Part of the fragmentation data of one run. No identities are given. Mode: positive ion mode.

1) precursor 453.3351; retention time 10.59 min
m/z  height
187.0367  999
188.0400  131
453.3366  261

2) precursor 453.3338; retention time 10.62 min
m/z  height
187.0370  999
188.0396  144
453.3368  107

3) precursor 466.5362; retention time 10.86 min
m/z  height
465.2386  41
466.4576  49
466.5371  999

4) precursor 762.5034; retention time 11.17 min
m/z  height
120.9659  285
164.0070  741
184.0743  99
219.2145  92
337.2716  102
439.2249  152
457.2295  67
599.5046  315
600.5076  140
621.4867  809
622.4935  282
623.5040  999
624.5066  507
719.4634  421
720.4670  166
721.4682  71
759.4851  83
762.5002  746

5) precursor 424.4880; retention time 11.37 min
m/z  height
170.1549  38
200.1997  137
228.2345  110
256.2617  106
422.4364  110
424.4849  999

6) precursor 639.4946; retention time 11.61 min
m/z  height
337.2685  39
359.2499  49
639.4973  999

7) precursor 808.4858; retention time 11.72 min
m/z  height
167.9804  20
184.0738  76
373.2100  23
487.2219  23
534.2632  300
535.2707  999
536.2754  145
552.2438  21
808.4872  362

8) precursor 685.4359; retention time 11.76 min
m/z  height
665.4554  6
685.4367  999

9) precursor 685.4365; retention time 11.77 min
m/z  height
685.4363  999

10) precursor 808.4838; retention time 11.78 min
m/z  height
144.1121  51
148.0846  67
150.1039  67
167.9816  61
184.0732  224
185.9905  40
264.2735  42
301.2098  43
373.2076  77
487.2252  60
534.2635  268
535.2689  746
536.2737  94
552.2501  47
664.3230  78
665.3229  42
765.3793  53
808.4861  999

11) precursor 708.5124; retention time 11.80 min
m/z  height
439.2042  111
440.2127  29
495.2665  711
496.2687  230
497.2702  28
551.3304  916
552.3309  323
553.3411  69
607.3915  999
608.3950  458
609.3983  69
639.4920  25
663.4544  873
664.3536  21
664.4578  438
665.4605  97
708.5077  24

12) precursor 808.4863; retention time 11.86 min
m/z  height
184.0733  24
534.2615  358
535.2698  999
536.2747  123
808.4872  218

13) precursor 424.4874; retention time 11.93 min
m/z  height
228.2690  26
424.4883  999

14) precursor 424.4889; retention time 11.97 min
m/z  height
424.4863  999

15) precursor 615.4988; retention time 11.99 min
m/z  height
615.4974  999
615.5884  107

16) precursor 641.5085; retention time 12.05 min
m/z  height
266.2835  53
284.3008  72
626.5909  111
639.4068  54
641.5121  999

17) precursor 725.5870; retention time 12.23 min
m/z  height
317.2107  696
318.2123  109
685.4354  117
686.4407  57
725.5832  999

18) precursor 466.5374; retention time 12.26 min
m/z  height
464.5226  119
466.5352  999

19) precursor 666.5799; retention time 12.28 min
m/z  height
666.5797  999

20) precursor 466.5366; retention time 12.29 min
m/z  height
464.5235  86
466.5357  999

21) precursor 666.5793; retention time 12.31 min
m/z  height
663.4630  34
666.5795  999

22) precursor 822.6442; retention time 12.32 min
m/z  height
264.2703  11
822.6435  999

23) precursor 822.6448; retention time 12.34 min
m/z  height
264.2715  11
643.4766  13
767.4654  8
822.6428  999

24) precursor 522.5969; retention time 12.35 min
m/z  height
520.5786  112
522.5983  999

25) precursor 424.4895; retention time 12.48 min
m/z  height
424.4889  999

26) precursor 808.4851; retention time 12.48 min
m/z  height
167.9796  53
184.0709  81
185.9944  26
264.2665  76
301.2150  41
373.2098  51
415.2269  28
480.2462  44
487.2234  68
535.2721  27
552.2494  63
630.6160  23
649.5094  23
671.4997  39
765.4424  27
769.4777  44
806.6481  140
808.4877  999

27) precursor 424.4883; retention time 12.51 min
m/z  height
424.4882  999

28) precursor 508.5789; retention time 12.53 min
m/z  height
381.3297  32
506.5644  58
508.5819  999

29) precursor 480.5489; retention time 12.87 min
m/z  height
256.2679  51
478.5360  81
480.5498  999

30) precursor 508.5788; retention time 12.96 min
m/z  height
507.5739  42
508.5831  999

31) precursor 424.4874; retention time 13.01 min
m/z  height
424.4868  999

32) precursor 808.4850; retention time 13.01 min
m/z  height
164.0082  33
167.9787  47
184.0720  88
301.2126  28
373.2116  70
374.2157  24
415.2243  18
480.2451  44
487.2205  45
530.2674  18
552.2485  46
553.2446  19
649.5219  21
671.5010  48
672.5064  29
765.4484  21
769.4645  22
808.4858  999

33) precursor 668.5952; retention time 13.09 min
m/z  height
101.0697  6
668.5964  999

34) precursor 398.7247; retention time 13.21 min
m/z  height
115.9630  81
125.0018  83
136.9301  67
163.0109  80
169.0171  80
172.9511  107
184.0739  92
213.9527  61
228.9353  89
228.9784  104
233.9653  73
271.9857  80
343.1904  210
344.1983  82
359.1665  86
361.2023  117
367.1946  999
368.2013  158

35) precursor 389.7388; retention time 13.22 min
m/z  height
136.9301  160
154.9415  192
172.9525  356
179.9734  69
184.0390  40
184.0757  72
190.9624  190
192.9608  67
197.9843  51
210.9683  148
228.9775  151
246.9883  84
343.1935  999
344.1976  272
347.1877  44
361.1566  43
361.2050  532
362.2068  134

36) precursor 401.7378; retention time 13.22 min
m/z  height
115.9630  129
116.9706  69
133.9698  109
136.9287  70
151.9933  33
154.9421  55
169.0123  35
172.9553  38
184.0803  36
190.9627  80
197.9881  44
210.9678  49
227.0562  35
228.9792  77
246.9911  34
367.1933  999
368.1981  356
385.2049  119

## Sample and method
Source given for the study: food metagenome
Acquired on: maXis
Preparation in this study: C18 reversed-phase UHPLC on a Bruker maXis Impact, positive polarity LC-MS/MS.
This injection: material: eggs benedict, egg yolk; setting: food; method: maXis Impact C18 RP-UHPLC positive mode
Dataset: GFOP CMI workshop test data
Keywords: CMI workshop
Repository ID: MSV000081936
